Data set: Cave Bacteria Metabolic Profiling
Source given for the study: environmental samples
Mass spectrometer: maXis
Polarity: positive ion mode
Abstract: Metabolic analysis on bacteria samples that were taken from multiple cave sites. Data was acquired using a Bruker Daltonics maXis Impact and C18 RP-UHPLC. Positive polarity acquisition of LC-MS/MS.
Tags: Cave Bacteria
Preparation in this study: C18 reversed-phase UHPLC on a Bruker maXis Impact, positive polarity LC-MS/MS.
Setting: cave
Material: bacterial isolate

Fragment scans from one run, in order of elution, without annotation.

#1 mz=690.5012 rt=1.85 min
129.1021:16 147.0766:12 201.1205:22 213.0918:15 213.1236:13 215.1377:100 216.1405:19 229.1158:22 229.1539:30 235.1344:13 239.1401:13 244.1281:34 247.1214:15 249.0902:16 262.1139:15 263.1380:16 278.1231:12 297.0504:13 321.1548:20 337.1853:13 371.2230:14 427.2126:14 433.2383:99 434.2365:15 447.1395:13 493.1573:27 670.3344:13 688.3805:25

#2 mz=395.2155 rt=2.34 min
86.0968:10 98.0602:6 110.0714:100 111.0731:11 120.0804:8 129.1024:16 130.0491:6 155.0922:69 183.1495:7 195.1130:6 199.1082:7 209.0932:6 213.1244:9 217.1177:49 221.1045:12 235.1196:11 248.1156:8 249.0969:38 250.1033:7 266.1246:70 267.1270:11 300.1438:7 302.1629:7 314.1708:11 328.1405:10 334.1873:7 345.1673:11 363.1765:10

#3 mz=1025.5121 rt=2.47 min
230.1137:100 231.1159:11 243.1331:5 329.1809:6 342.2010:4 571.3071:40 572.3096:12

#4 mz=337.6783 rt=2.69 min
84.0445:8 101.0704:3 107.0505:3 115.0860:5 119.0486:4 130.0497:51 136.0757:44 141.1026:3 143.1178:56 144.1219:6 147.0764:62 148.0795:5 171.1131:7 198.1254:4 227.1022:25 228.1061:3 233.1278:57 234.1308:9 244.1283:100 245.1307:10 261.1222:13

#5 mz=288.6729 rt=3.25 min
83.0594:3 93.0435:6 95.0585:6 108.0424:3 110.0701:100 111.0718:8 116.0685:25 138.0630:4 178.1306:62 179.1332:7 206.1243:4 223.1509:44 224.1533:7 251.1451:14

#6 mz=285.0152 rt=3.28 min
80.0492:8 86.0927:6 92.0481:60 93.0529:10 98.0583:12 103.0520:6 108.0423:100 110.0693:62 116.0686:24 120.0780:35 128.1034:6 130.0139:19 130.0620:33 131.0648:7 132.0119:6 134.0675:9 154.0710:16 156.0090:52 157.0141:7 158.0046:5 178.1308:39 217.1262:7 223.0834:7 223.1502:27 245.1242:17 247.1490:6 251.1475:14 267.1039:7

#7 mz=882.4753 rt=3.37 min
208.1080:5 211.1440:6 226.1192:6 268.1653:6 278.1500:11 296.1604:11 321.1918:6 322.1769:7 326.2076:4 339.2029:14 391.2347:7 395.2290:7 419.2285:7 436.2546:6 447.2272:6 544.2808:100 545.2831:25 546.2809:6 560.2728:5 599.3193:10 617.3290:7 657.3632:5 698.3866:11 699.3895:5 864.4655:19 865.4654:10 866.4657:4 882.4767:77

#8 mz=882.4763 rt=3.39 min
183.1490:10 211.1445:17 226.1183:9 229.1551:7 268.1646:6 278.1501:11 296.1607:9 322.1780:7 324.2278:9 325.2311:6 326.2067:8 339.2028:16 391.2342:7 419.2290:7 436.2547:6 439.2917:34 440.2950:27 441.2968:8 447.2256:7 544.2807:100 545.2834:25 546.2805:7 599.3181:14 617.3298:8 698.3872:10 864.4642:19 865.4662:9 882.4767:77

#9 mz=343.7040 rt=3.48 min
112.0872:48 113.0710:9 115.0860:5 120.0807:12 127.0873:26 140.0821:11 151.0976:5 152.0824:7 154.0974:13 155.0822:32 157.1084:15 169.1086:99 170.1110:7 183.1506:5 186.1354:58 187.1377:5 197.1038:52 198.1052:5 214.1308:100 215.1323:9 217.1337:25 229.1553:30 230.1573:5 249.1340:4 274.1542:7 294.1568:5 310.1983:9 311.1834:18

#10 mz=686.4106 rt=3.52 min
155.0845:7 157.1119:6 169.1107:6 183.1520:5 197.1072:7 211.1489:4 212.1068:7 213.0911:3 215.1426:9 217.1365:4 229.1586:16 243.1382:6 244.1343:3 245.1319:5 246.1488:4 286.1799:3 343.2039:20 344.1919:4 360.1976:3 413.2370:6 440.2569:6 441.2340:3 556.2978:3 573.3246:9 574.3275:4 669.3834:13 670.3865:4 686.4112:100

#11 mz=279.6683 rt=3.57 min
93.0696:5 94.0642:5 96.0799:4 98.0602:12 103.0547:29 110.0719:5 118.0720:4 120.0810:100 121.0845:14 131.0486:6 146.0332:6 149.0220:5 166.0839:8 167.1216:9 169.1342:10 171.1494:56 172.1506:8 180.1017:9 182.0853:4 182.1168:27 186.0900:5 195.1120:5 197.1273:5 199.1447:22 203.1172:6 236.0931:4 263.1391:10 264.1394:4

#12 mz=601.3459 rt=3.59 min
120.0836:11 127.0892:28 155.0847:51 164.0850:11 166.0644:7 169.1366:5 183.1527:99 184.1559:9 203.1427:14 211.1482:62 212.1512:10 217.1374:12 229.1578:7 245.1326:8 249.1756:5 274.1597:6 277.1707:11 284.1441:19 300.1973:100 301.1999:17 302.1551:11 326.2119:5 371.2146:6 399.2097:9 447.2678:7 484.3022:7 512.2961:5 601.3440:8

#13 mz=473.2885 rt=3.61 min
120.0840:9 183.1534:6 217.1394:35 218.1417:4 229.1615:100 230.1638:12 245.1347:9 376.2318:5

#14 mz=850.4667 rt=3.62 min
132.0843:11 183.1537:8 201.1434:34 202.1459:5 211.1483:7 229.1391:28 230.1195:40 244.1341:7 257.1349:76 258.1375:11 263.1458:6 264.1415:8 337.2311:5 349.2309:20 360.1998:19 361.2031:7 377.2278:16 411.2133:25 412.2166:8 440.2617:8 524.2981:6 593.3568:34 594.3625:11 606.3372:8 621.3541:62 622.3568:21 623.3593:6 850.4665:100

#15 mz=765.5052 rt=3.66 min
147.0802:6 169.1377:8 185.1688:6 197.1335:5 211.1497:7 213.1651:14 227.1076:4 244.1356:100 245.1377:14 310.2200:9 326.2516:7 338.2155:4 344.1903:3 423.3063:7 440.2610:22 441.2635:5 522.3765:8 553.3455:4 765.5043:6

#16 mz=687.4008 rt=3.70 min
155.0860:12 183.1542:57 211.1502:77 217.1399:22 221.1097:32 223.1618:15 229.1609:100 230.1638:11 245.1329:16 249.1051:82 250.1071:12 251.1560:13 263.1474:10 326.2154:46 327.2181:10 334.1969:11 344.1901:30 360.2017:31 362.1924:73 363.1936:15 439.3036:11 459.2482:23 460.2520:10 530.3086:14 544.3397:15 572.3346:43 573.3373:12 687.4001:28

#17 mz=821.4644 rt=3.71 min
127.0901:5 155.0859:11 169.1389:56 170.1412:4 197.1344:10 215.1460:100 216.1485:8 229.1609:4 272.1683:35 273.1710:5 310.2209:7 338.1445:37 339.1472:6 367.2442:9 385.2557:31 386.2583:6 409.2202:48 410.2229:8 437.2163:93 438.2187:20 439.2197:3 522.3060:5 550.3032:41 551.3062:11 581.3826:20 582.3862:6 607.3267:30 608.3284:9

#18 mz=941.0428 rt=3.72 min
127.0901:5 155.0863:13 215.1447:5 229.1616:100 230.1643:11 302.1580:9 376.2326:7 385.2556:3 399.2136:4 437.2151:6 530.3130:54 531.3152:15 532.3156:3 550.3012:4 607.3245:4

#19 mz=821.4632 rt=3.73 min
127.0897:6 155.0859:13 169.1387:65 170.1410:7 197.1341:16 215.1454:100 216.1476:11 229.1609:6 272.1679:36 273.1707:5 310.2207:8 338.1444:40 339.1476:5 367.2439:10 385.2546:27 386.2583:7 409.2196:43 410.2217:9 437.2151:87 438.2180:16 522.3075:5 550.3017:35 551.3040:11 581.3821:17 582.3838:8 607.3244:25 608.3272:9 821.4614:4

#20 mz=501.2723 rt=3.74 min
120.0837:10 127.0891:7 133.0640:9 136.0797:21 155.0859:38 156.0883:4 183.1544:28 204.1441:9 213.0924:28 217.1396:19 230.1201:100 231.1228:12 233.1345:18 240.1770:9 245.1352:14 252.1417:15 261.1305:16 269.1695:5 301.1989:9 302.1595:4 337.2316:24 338.2368:7 365.2278:14 387.2125:6 390.1915:5 399.2112:7 408.2038:10 476.2692:5

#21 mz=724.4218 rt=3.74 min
155.0859:22 183.1538:31 211.1499:21 217.1404:25 218.1434:7 229.1616:13 240.1768:10 245.1348:30 252.1412:19 268.1732:11 326.2151:13 337.2332:80 338.2351:15 360.2007:11 365.2281:90 366.2308:16 383.2395:7 399.2140:9 480.2951:100 481.2973:28 496.3258:9 512.2993:6 523.2681:8 581.3621:6 609.3551:16 610.3574:8 627.3668:10 724.4226:54

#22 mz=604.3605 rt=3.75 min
110.0746:15 116.0740:19 136.0801:14 164.0506:11 166.0660:100 167.0678:12 183.1544:80 211.1493:81 215.1436:12 217.1394:37 218.1417:14 226.1237:22 227.1112:12 229.1612:77 230.1629:16 245.1347:14 249.1415:27 251.1563:30 261.1396:19 263.1448:12 277.1376:18 279.1521:68 280.1554:14 326.2169:36 345.2001:14 346.1997:18 376.2070:23 489.2968:13

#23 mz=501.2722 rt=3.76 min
116.0739:6 120.0836:16 127.0906:5 133.0643:12 136.0795:26 155.0856:44 183.1540:29 184.1570:5 204.1433:8 213.0929:32 217.1394:21 229.1605:15 230.1197:100 231.1230:12 233.1346:17 240.1760:10 245.1349:16 252.1411:16 261.1304:20 301.1986:11 302.1570:6 327.1531:5 337.2310:32 338.2338:6 365.2267:12 387.2138:6 399.2133:7 408.2033:7

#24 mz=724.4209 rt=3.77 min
155.0858:29 183.1538:48 197.1336:7 211.1491:29 217.1378:39 229.1609:23 240.1758:10 244.1359:14 245.1347:30 252.1399:21 263.1471:9 268.1728:11 326.2153:20 327.2175:7 337.2327:84 338.2366:18 360.2014:13 365.2277:100 366.2310:17 399.2125:8 480.2946:100 481.2949:22 482.3044:8 496.3248:8 523.2674:10 609.3538:20 627.3640:12 724.4216:59

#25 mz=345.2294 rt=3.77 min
86.0995:5 93.0480:5 95.0625:4 110.0743:100 111.0772:4 116.0738:8 120.0850:4 138.0699:7 166.0651:11 178.1384:43 179.1409:6 183.1538:7 206.1348:5 211.1502:4 223.1613:61 224.1640:6 229.1601:13 233.1445:4 234.1302:5 251.1574:56 252.1584:5 261.1390:3 330.2000:5

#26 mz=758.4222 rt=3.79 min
155.0837:8 171.1157:6 183.1527:7 199.1115:15 211.1474:8 215.1398:5 217.1372:27 218.1402:5 227.1064:34 229.1225:8 229.1586:24 244.1338:8 245.1321:21 247.1332:5 268.1700:10 344.1873:100 345.1897:17 360.1961:11 387.2444:5 427.2639:5 471.2308:6 491.2564:7 560.3189:9 588.3121:27 589.3136:10 714.4105:5 756.4156:17 758.4222:22

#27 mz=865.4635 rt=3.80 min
183.1531:8 211.1483:9 229.1589:9 244.1328:9 268.1702:25 278.1548:56 279.1579:10 296.1655:30 367.2409:8 377.2247:14 391.2412:32 395.2366:12 419.2361:20 420.2404:7 447.2327:10 488.2965:7 526.2778:14 544.2891:100 545.2920:26 599.3288:52 600.3328:14 617.3405:28 618.3419:9 670.4023:7 698.3991:51 699.4014:16 716.4103:14 847.4509:8

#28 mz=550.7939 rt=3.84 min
133.0608:8 136.0764:30 155.0821:29 183.1497:32 184.1531:3 211.1443:9 213.0869:16 217.1341:21 230.1144:100 231.1164:9 235.1446:18 240.1707:8 245.1286:12 252.1347:14 263.1394:9 337.2242:36 338.2260:6 342.2382:4 360.1915:3 365.2189:19 366.2210:5 399.2029:6 439.2907:10

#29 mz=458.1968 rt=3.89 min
84.0805:5 110.0718:4 116.0717:5 120.0817:5 129.1034:11 130.0859:4 154.0515:5 169.1323:4 183.1496:13 184.1535:4 195.1138:3 197.1280:7 201.1243:4 202.0546:9 211.1452:4 212.1051:4 229.1553:100 230.1575:10 259.1090:3 263.1390:7 301.2105:4 309.0884:3 323.2350:4 341.2454:4

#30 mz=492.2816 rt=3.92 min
126.0546:5 140.0705:22 169.1335:45 170.1361:5 183.1482:6 184.1073:12 185.0919:12 195.1116:5 197.1286:57 198.1311:7 202.1179:10 212.1025:16 230.1126:11 263.1391:100 264.1409:13 268.2005:5 292.1284:6 296.1966:32 297.1996:5 309.1555:6 310.1382:7 360.1909:38 361.1937:9 381.2132:7 395.2631:8 408.2234:9 409.2093:10 426.2332:5

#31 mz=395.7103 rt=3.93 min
91.0550:8 119.0491:7 120.0807:43 127.0865:21 136.0759:86 137.0777:10 148.0756:10 155.0815:48 182.0854:8 183.0917:16 183.1477:11 185.0732:8 186.0598:7 217.1331:100 218.1363:10 229.1537:38 230.1570:7 233.1281:55 234.1314:6 245.1282:59 246.1304:12 261.1229:44 286.1767:8 290.1489:8 302.1490:13 318.1449:11 371.2082:10 390.1818:12

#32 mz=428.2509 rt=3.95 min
130.0646:35 131.0678:6 169.0748:20 169.1330:41 171.1120:35 171.1482:12 181.0972:10 197.1276:65 198.1302:7 199.1071:65 199.1425:8 200.1101:7 225.1377:9 236.1377:8 263.1377:53 264.1413:8 280.1647:27 296.1956:35 297.1972:7 298.1751:100 299.1775:18 314.1480:15 360.1897:15 369.2473:21 379.2313:9 395.2626:14 397.2424:70 398.2449:14

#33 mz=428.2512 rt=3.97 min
130.0634:11 153.1002:7 155.0802:7 169.1326:43 171.1122:44 181.0972:9 197.1277:67 198.1301:6 199.1069:75 199.1421:9 200.1100:8 201.1221:7 209.0923:7 236.1383:11 263.1377:61 264.1399:6 279.1693:7 280.1643:26 296.1958:40 297.1968:9 298.1748:100 299.1775:17 360.1893:14 369.2477:20 379.2323:7 395.2633:10 397.2423:64 398.2442:13

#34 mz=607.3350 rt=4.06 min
116.0706:12 120.0821:7 133.0617:9 136.0761:16 155.0828:18 167.0833:8 183.1494:25 185.1657:26 211.1439:9 213.0867:17 213.1588:16 217.1334:26 229.1542:21 230.1142:100 231.1155:11 240.1715:6 244.1303:8 245.1291:13 252.1358:12 261.1256:5 263.1387:8 337.2227:37 338.2242:9 360.1928:6 365.2175:15 366.2226:6 399.2020:9 594.3275:8

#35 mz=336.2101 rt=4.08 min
86.0972:8 98.0609:21 103.0559:11 120.0811:100 121.0840:8 126.0553:15 129.1021:5 130.0650:4 132.1028:9 135.1053:5 167.1172:17 169.1331:8 171.1491:47 172.1552:6 180.0992:5 181.0752:7 182.1168:10 195.1140:21 197.1270:12 199.0843:4 199.1449:17 200.1488:6 217.1330:15 245.1263:6 263.1406:5 279.1706:5 294.1810:8 314.1862:4

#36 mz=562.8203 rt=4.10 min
86.0963:56 116.0717:52 120.0798:70 136.0755:41 155.0803:48 171.1482:70 183.1479:61 195.1131:55 197.1287:59 199.1071:88 213.0877:60 215.1344:54 217.1344:71 226.1174:100 229.1181:47 229.1537:98 244.1272:48 245.1279:92 263.1404:65 314.1726:54 326.1701:48 342.1814:47 344.1805:45 427.2683:42 440.2451:46 455.2648:53 468.2455:46 472.2890:50

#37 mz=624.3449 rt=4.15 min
156.1024:3 167.0824:10 183.1494:8 184.1075:3 195.0768:5 212.1038:44 213.1066:4 229.1557:100 230.1576:18 264.1361:4 281.1501:26 282.1549:5 309.1457:23 310.1494:5 350.1703:5 395.1940:7 423.2229:3 440.2508:4 447.2270:3 606.3138:7 622.0299:13

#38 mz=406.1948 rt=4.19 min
110.0711:28 116.0693:37 120.0560:29 147.1123:20 164.1086:34 165.0671:22 170.0568:29 176.0790:23 193.1384:25 199.0911:36 211.1431:23 212.1034:20 214.1326:20 229.1546:25 233.1433:25 237.1239:22 244.1653:20 245.0966:21 250.1324:40 259.1155:20 266.1662:59 305.1173:21 307.1257:100 309.1857:20 312.1748:20 342.1727:20 404.1754:22 406.1917:53

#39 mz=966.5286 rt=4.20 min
263.1387:11 360.1921:100 361.1945:20 409.2078:11 459.2584:3 508.2760:15 509.2784:4 607.3444:7

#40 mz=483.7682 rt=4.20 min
132.0807:10 140.0706:29 169.1332:100 185.0926:14 188.1439:27 197.1283:89 198.1321:11 215.1380:21 229.1335:19 245.1646:20 263.1387:95 264.1397:14 266.1126:11 273.1599:9 292.1295:14 294.1797:14 296.1964:73 297.1996:10 310.1393:27 360.1914:56 361.1943:12 367.2685:16 374.2057:9 381.2125:30 393.2484:17 395.2628:38 396.2655:10 409.2067:34

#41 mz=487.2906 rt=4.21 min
116.0721:17 132.0800:43 140.0714:24 169.1333:55 170.1362:17 185.0930:16 188.1437:100 197.1289:58 213.0841:14 215.1390:94 216.1404:14 229.1338:51 245.1642:79 257.1312:16 263.1377:64 264.1408:29 273.1587:48 296.1955:44 297.1975:17 310.1382:15 360.1909:26 361.1948:21 374.2063:40 381.2154:14 395.2637:24 396.2669:26 409.2055:13 410.2086:16

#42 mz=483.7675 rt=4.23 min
120.0808:9 126.0554:7 140.0704:22 169.1327:96 170.1356:8 184.1387:8 185.0921:8 197.1284:79 198.1305:14 199.1438:8 213.0856:7 263.1384:100 264.1396:18 268.1992:7 281.1108:8 292.1275:16 294.1799:13 296.1956:62 297.1986:12 310.1386:21 360.1904:50 361.1929:12 367.2688:9 381.2121:26 393.2487:13 395.2632:33 396.2657:10 409.2061:28

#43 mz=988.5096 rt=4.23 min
183.1500:1 197.1246:1 229.1543:2 245.1260:1 263.1386:3 337.2202:2 360.1908:10 361.1932:4 365.2166:4 366.2177:1 480.2793:7 481.2822:1 482.2944:4 508.2717:1 607.3393:1 609.3431:2 627.3524:1 724.3992:2 725.4015:1 726.4131:1 841.4394:2 842.4390:1 944.4904:1 960.4401:1 961.4571:1 985.5131:2 986.5229:4 988.5090:100

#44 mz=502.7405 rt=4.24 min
110.0713:19 116.0698:21 120.0805:100 183.1484:21 188.0685:15 215.1394:17 217.1349:19 229.1538:46 251.1083:14 263.1375:23 273.1317:15 287.1384:21 323.1683:15 335.6620:14 349.6620:19 359.1697:14 380.6828:24 384.1905:20 407.1915:39 407.6971:19 409.2173:15 420.1515:16 420.2003:19 429.2067:57 429.7069:33 474.2011:32 480.7258:19 502.7391:68

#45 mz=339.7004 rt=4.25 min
107.0606:7 116.0702:20 120.0792:15 127.0857:6 155.0810:8 157.0809:3 168.0775:4 183.0916:7 185.1061:28 186.1072:3 195.0914:12 197.1059:5 212.1168:100 213.1212:24 217.1290:5 223.0849:14 240.1100:8 256.1405:3 280.1795:15 284.1358:4 285.1491:4 308.1741:5 325.1391:6 325.2002:20 326.2007:5

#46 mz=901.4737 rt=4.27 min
167.1169:8 211.1454:19 229.1521:52 230.1095:15 233.1271:11 244.1277:10 245.1249:15 247.1436:9 263.1344:13 275.1381:18 286.1721:14 326.2049:25 342.1810:8 344.1789:15 360.1877:35 372.1891:12 383.2261:89 384.2308:19 427.2480:9 496.3050:9 588.2970:9 627.3426:13 701.3787:11 789.3466:11 872.4186:46 873.4262:25 882.4052:15 899.4314:100

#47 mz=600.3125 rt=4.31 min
116.0706:9 120.0807:9 169.1330:12 183.1488:50 184.1497:8 197.1270:20 211.1424:41 212.1454:8 215.1373:9 217.1329:16 229.1540:32 230.1120:16 245.1310:20 247.1179:100 248.1199:11 263.1359:21 275.1125:45 279.1670:9 296.1938:15 298.1735:10 326.2034:15 331.1559:8 356.2169:8 360.1897:23 372.1646:10 376.2205:14 473.2730:32 474.2752:11

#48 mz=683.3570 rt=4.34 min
86.0960:7 116.0701:3 133.0606:6 169.1334:4 183.1466:6 211.1422:7 213.0853:13 215.1352:3 229.1532:10 230.1128:100 231.1143:7 244.1342:3 263.1367:3 326.2084:8 327.1929:3 329.1770:3 355.1839:12 360.1876:4 454.2506:4

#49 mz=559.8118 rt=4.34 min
110.0723:32 116.0699:48 120.0804:55 129.0993:43 136.0753:64 140.0708:72 156.0808:33 157.0957:32 167.1174:34 169.1317:57 183.1488:36 184.1069:80 185.0899:60 197.1278:48 202.1180:38 211.1436:30 212.1006:36 213.0849:47 217.1308:38 229.1543:100 230.1137:35 245.1262:42 263.1385:43 279.1306:32 360.1903:54 382.1696:57 473.2737:31 495.2551:59

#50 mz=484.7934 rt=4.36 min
86.0961:10 116.0687:10 120.0809:36 132.1014:23 169.1330:49 171.1121:33 171.1480:12 195.1138:10 197.1279:71 199.1070:43 199.1416:12 217.1315:20 245.1298:13 268.1985:11 279.1678:18 280.1646:22 296.1946:42 298.1753:100 299.1790:19 369.2480:24 370.2524:11 379.2303:10 395.2627:14 397.2430:94 398.2454:22 468.3139:18 473.2747:11 478.2995:14

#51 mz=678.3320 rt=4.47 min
116.0691:11 129.0997:3 183.1482:57 184.1536:6 211.1432:53 212.1457:8 229.1533:24 230.1572:3 240.0527:6 244.1270:4 258.0604:15 259.0631:3 325.1390:100 326.1429:19 326.2055:37 327.2084:3 353.1332:62 354.1352:9 450.1870:11 451.1907:3 563.2666:11 675.3517:4 678.3256:5
